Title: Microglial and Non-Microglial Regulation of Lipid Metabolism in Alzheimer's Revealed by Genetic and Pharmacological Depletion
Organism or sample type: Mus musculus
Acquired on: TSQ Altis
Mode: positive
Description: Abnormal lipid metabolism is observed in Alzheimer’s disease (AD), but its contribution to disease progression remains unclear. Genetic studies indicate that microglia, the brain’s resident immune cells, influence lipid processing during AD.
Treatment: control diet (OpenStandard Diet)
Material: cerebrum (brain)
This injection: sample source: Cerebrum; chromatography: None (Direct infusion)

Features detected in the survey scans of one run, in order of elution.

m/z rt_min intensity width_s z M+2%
716.6 0.06 1.2e5 8 - -
777.7 0.09 1.3e5 8 - -
674.9 0.10 1.8e5 6 - -
585.5 0.12 1.7e5 4 - -
727.5 0.15 1.3e5 6 - -
804.0 0.16 1.2e5 5 - -
830.2 0.19 1.3e5 9 - -
775.8 0.20 9.8e4 4 - -
673.6 0.21 1.3e5 5 - -
531.3 0.22 9.8e5 3 - -
762.0 0.22 1.4e5 7 - -
754.7 0.22 1.3e5 4 - -
711.7 0.22 8.3e4 9 - -
761.4 0.23 5.0e5 3 - -
728.3 0.25 6.3e5 3 - -
690.9 0.25 9.5e4 3 - -
716.3 0.27 4.1e5 3 - -
